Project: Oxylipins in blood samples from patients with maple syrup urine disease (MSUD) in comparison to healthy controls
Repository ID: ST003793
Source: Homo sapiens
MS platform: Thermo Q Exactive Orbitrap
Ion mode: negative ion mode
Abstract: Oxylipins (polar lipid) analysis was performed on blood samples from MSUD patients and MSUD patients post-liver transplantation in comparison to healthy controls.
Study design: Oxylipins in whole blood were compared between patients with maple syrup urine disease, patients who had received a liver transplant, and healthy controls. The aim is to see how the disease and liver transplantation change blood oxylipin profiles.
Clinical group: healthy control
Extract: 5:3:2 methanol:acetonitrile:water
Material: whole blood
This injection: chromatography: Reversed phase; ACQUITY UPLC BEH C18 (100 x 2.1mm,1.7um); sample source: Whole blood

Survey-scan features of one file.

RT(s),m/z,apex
297,333.228,5.2e4
297,650.404,9.1e4
297,531.368,4.8e4
298,588.254,1.1e5
298,455.269,5.6e4
298,223.170,5.4e4
298,510.237,4.5e4
298,433.236,4.6e5
298,353.270,9.6e4
298,201.940,9.4e4
298,321.220,6.7e4
298,325.168,5.6e4
298,596.357,5.1e4
298,684.350,4.8e4
298,582.236,4.5e4
298,341.270,2.2e5
298,594.342,9.0e4
298,686.302,4.4e4
299,618.311,2.9e5
299,550.315,2.4e5
299,680.327,1.8e5
299,281.248,1.7e5
299,638.277,1.7e5
299,696.305,1.3e5
299,527.395,9.9e4
299,141.588,8.8e4
299,583.337,7.4e4
299,508.754,6.0e4
299,674.389,4.7e4
299,652.383,4.6e4
299,610.373,1.4e5
299,770.309,6.8e4
299,764.293,4.7e4
300,702.322,3.6e5
300,618.313,2.6e5
300,650.308,7.1e4
300,614.323,5.1e4
300,407.281,9.7e4
300,682.430,8.1e4
300,299.202,7.4e4
300,365.270,4.4e5
300,522.284,3.7e5
300,592.362,1.8e5
300,624.305,1.2e5
300,666.399,1.1e5
300,573.303,5.6e4
300,510.337,5.5e4
300,367.286,4.9e4
300,539.372,4.7e4
300,394.273,4.4e4
301,275.202,2.7e5
301,533.385,9.2e4
301,680.378,8.5e4
301,496.268,3.1e5
301,732.408,5.5e4
301,356.187,4.6e4
301,187.133,5.8e4
302,492.220,1.5e5
302,378.276,1.0e5
302,130.982,7.9e4
302,164.956,7.7e4
302,160.975,7.4e4
302,157.011,6.9e4
302,485.212,6.1e4
302,383.292,6.0e4
302,571.289,4.0e5
302,346.993,1.4e5
302,242.943,1.1e5
302,403.195,9.6e4
302,203.060,8.0e4
302,506.233,6.7e4
302,551.396,5.8e4
302,690.399,4.4e4
302,187.082,4.2e4
303,533.289,4.4e4
303,596.297,2.6e5
303,345.280,7.1e4
303,664.285,5.5e4
303,584.357,3.0e5
303,333.229,1.4e5
303,293.173,9.4e4
304,614.269,2.4e5
304,576.331,1.4e5
304,536.253,1.0e5
304,578.219,6.2e4
304,486.299,5.3e4
304,497.168,4.9e4
304,682.257,4.4e4
304,608.253,9.3e4
304,576.268,7.6e4
304,592.274,7.0e4
304,439.264,4.4e4
304,483.369,4.2e5
305,441.359,3.5e5
305,457.354,2.5e5
305,139.006,1.3e5
305,373.275,8.1e4
305,379.286,7.6e4
305,447.312,7.5e4
306,680.415,4.6e5
306,257.212,1.4e5
306,669.297,8.2e4
306,200.858,7.0e4
306,521.385,7.0e4
306,660.311,6.6e4
306,544.318,5.7e4
306,632.333,5.7e4
306,648.389,5.4e4
306,294.953,4.5e4
306,671.268,4.9e5
306,592.326,3.7e5
306,319.264,3.6e5
306,578.347,3.0e5
306,189.007,3.0e5
306,369.006,2.9e5
306,622.373,2.7e5
306,464.314,2.2e5
306,519.406,2.0e5
306,362.237,1.6e5
306,487.342,1.5e5
306,660.350,1.5e5
306,295.228,1.2e5
306,514.307,1.2e5
306,321.244,1.0e5
306,477.214,9.2e4
306,363.255,8.5e4
306,455.374,6.9e4
306,795.274,6.3e4
306,753.227,5.2e4
306,582.334,5.2e4
306,310.931,4.6e4
306,789.339,2.6e5
306,215.165,1.0e5
306,733.262,8.8e4
306,391.322,4.5e4
307,173.030,1.6e5
307,544.266,1.5e5
307,248.960,1.5e5
307,594.282,5.3e4
307,512.235,5.2e4
307,238.932,4.4e4
308,213.186,2.2e5
308,496.305,2.0e5
308,468.378,7.2e4
308,406.273,4.8e4
308,405.193,4.9e4
308,403.286,1.0e5
308,519.369,7.6e4
308,602.347,5.2e4
309,594.339,4.9e5
309,466.330,3.1e5
309,516.323,1.9e5
309,451.343,1.5e5
309,358.243,1.3e5
309,662.327,1.1e5
309,561.251,7.8e4
309,509.289,6.6e4
309,102.955,4.5e4
309,665.292,4.4e4
309,251.202,4.7e5
309,271.228,4.0e5
309,407.188,2.3e5
309,485.385,1.4e5
309,466.294,1.3e5
309,407.280,8.1e4
309,183.012,6.3e4
309,706.431,6.0e4
309,506.289,5.5e4
309,483.273,1.1e5
310,690.322,6.5e4
310,459.252,4.3e4
310,622.335,3.7e5
310,494.325,1.3e5
310,544.318,1.3e5
310,409.296,1.2e5
310,606.312,4.8e4
311,226.966,1.1e5
311,355.286,1.0e5
311,480.274,9.4e4
311,618.341,8.0e4
311,604.362,7.1e4
311,535.401,4.6e5
311,550.352,3.6e5
311,328.232,1.3e5
311,176.912,7.7e4
311,534.320,6.7e4
311,648.389,6.0e4
311,511.341,4.7e4
311,557.384,4.5e4
311,504.310,3.9e5
311,421.187,1.7e5
311,762.418,1.6e5
311,409.236,1.1e5
311,712.442,1.1e5
311,316.948,7.7e4
311,684.402,7.4e4
311,578.310,7.1e4
311,321.211,5.9e4
311,411.983,5.8e4
311,459.311,5.7e4
311,339.222,4.9e4
311,351.254,4.7e4
311,415.285,4.3e4
312,225.186,3.1e5
312,572.259,1.6e5
312,342.265,1.2e5
312,754.488,1.1e5
312,325.217,6.0e4
312,275.202,7.8e4
312,494.242,6.1e4
312,776.497,4.6e4
312,469.354,1.7e5
312,645.389,4.4e4
313,620.355,4.1e5
313,515.374,2.9e5
313,509.385,2.4e5
313,467.375,2.2e5
313,492.346,2.1e5
313,490.362,1.9e5
313,507.369,1.7e5
313,542.338,1.6e5
313,388.253,1.5e5
313,688.343,9.5e4
313,283.228,4.4e4
313,449.219,4.8e4
314,417.301,4.4e5
314,580.362,1.6e5
314,345.280,1.2e5
314,601.363,6.8e4
314,239.202,6.0e4
314,449.328,1.7e5
314,369.205,1.7e5
314,439.284,4.4e4
315,466.294,3.1e5
315,557.337,1.1e5
315,618.378,8.7e4
315,409.259,5.6e4
315,559.305,5.0e4
315,509.289,2.9e5
315,513.310,2.0e5
315,556.304,9.1e4
315,548.300,6.3e4
315,722.426,4.5e4
316,469.284,4.1e5
316,545.421,4.5e4
316,384.258,6.2e4
316,506.288,1.6e5
317,530.287,4.7e5
317,417.211,4.5e5
317,485.385,1.3e5
317,720.446,1.1e5
317,720.898,7.9e4
317,598.273,7.6e4
317,477.224,5.9e4
317,365.231,5.5e4
317,538.351,4.4e4
317,489.359,4.6e5
317,393.302,3.4e5
317,562.352,1.1e5
317,674.365,8.3e4
317,413.268,6.8e4
317,507.273,6.4e4
317,624.389,4.5e4
318,493.391,1.1e5
318,413.192,1.1e5
318,407.175,6.4e4
318,779.466,5.1e4
318,385.260,4.8e5
318,345.205,4.4e5
318,299.259,1.1e5
318,323.223,1.0e5
318,666.436,5.8e4
318,368.281,4.8e4
318,464.316,4.5e5
319,508.341,5.0e5
319,620.329,1.7e5
319,283.264,1.4e5
319,312.255,1.3e5
319,640.292,1.0e5
319,381.337,8.6e4
319,626.321,8.5e4
319,650.368,6.9e4
319,344.281,6.2e4
319,347.259,4.6e4
319,285.207,4.6e4
319,453.323,4.6e4
319,510.283,4.6e4
319,477.323,4.4e4
319,704.337,2.6e5
319,682.341,9.6e4
319,251.202,8.9e4
319,772.325,5.8e4
319,698.321,5.0e4
319,612.390,4.9e4
320,578.383,1.4e5
320,511.401,1.2e5
320,530.325,5.4e4
320,469.390,4.9e4
320,636.388,1.4e5
320,717.520,8.1e4
320,458.422,4.3e4
321,415.264,1.6e5
321,681.356,5.7e4
321,333.280,5.0e4
321,632.394,1.7e5
321,469.354,7.2e4
321,457.354,6.3e4
322,295.228,1.1e5
322,180.972,1.1e5
322,435.252,3.8e5
322,594.378,1.9e5
322,450.300,1.3e5
322,696.373,6.3e4
322,453.299,5.6e4
323,339.215,1.4e5
323,411.312,4.9e4
324,313.239,1.8e5
324,483.369,1.4e5
324,323.259,6.2e4
324,488.315,2.4e5
324,666.399,2.1e5
324,548.297,1.5e5
324,265.217,1.1e5
324,363.177,4.9e4
324,341.182,4.8e4
324,535.305,4.6e4
324,295.189,2.9e5
324,694.357,9.7e4
324,360.193,8.3e4
324,540.368,7.7e4
324,338.270,7.2e4
324,370.295,6.4e4
324,680.342,5.0e4
324,604.363,4.3e4
325,594.342,1.2e5
325,369.301,1.2e5
325,704.337,3.1e5
325,750.566,3.1e5
325,269.212,1.7e5
325,273.207,8.1e4
325,411.348,5.0e4
325,640.292,1.7e5
325,698.321,8.1e4
325,621.329,7.9e4
325,579.329,5.8e4
325,553.410,4.8e4
326,283.264,2.4e5
326,351.221,2.0e5
326,638.356,1.5e5
326,142.092,1.4e5
326,612.390,1.2e5
326,616.338,5.4e4
326,509.760,5.3e4
326,142.342,4.2e4
326,682.341,1.3e5
326,441.279,1.1e5
326,585.351,8.0e4
326,676.405,5.4e4
327,363.221,1.2e5
327,510.347,9.2e4
327,598.375,4.6e4
327,511.400,4.6e5
327,620.329,3.0e5
327,439.343,2.6e5
327,678.363,1.4e5
327,705.341,1.2e5
327,626.321,1.1e5
327,736.423,7.5e4
327,722.460,6.0e4
327,652.323,5.8e4
327,453.359,1.7e5
327,342.247,1.6e5
327,353.216,1.4e5
327,279.233,6.2e4
327,772.324,6.0e4
327,506.326,5.7e4
327,688.317,4.5e4
327,722.388,4.5e4
328,706.394,9.1e4
328,395.220,3.6e5
328,419.317,2.7e5
328,299.259,2.3e5
328,435.275,1.4e5
328,473.201,7.2e4
328,463.208,4.7e4
328,363.210,4.7e4
329,450.299,2.9e5
329,725.346,1.8e5
329,662.366,8.4e4
329,454.362,5.3e4
329,283.243,5.2e4
329,704.378,5.0e4
329,546.282,7.9e4
329,297.244,4.5e5
329,776.581,1.1e5
329,710.461,4.5e4
329,343.250,4.3e4
330,321.204,2.7e5
330,485.385,2.0e5
330,389.192,8.7e4
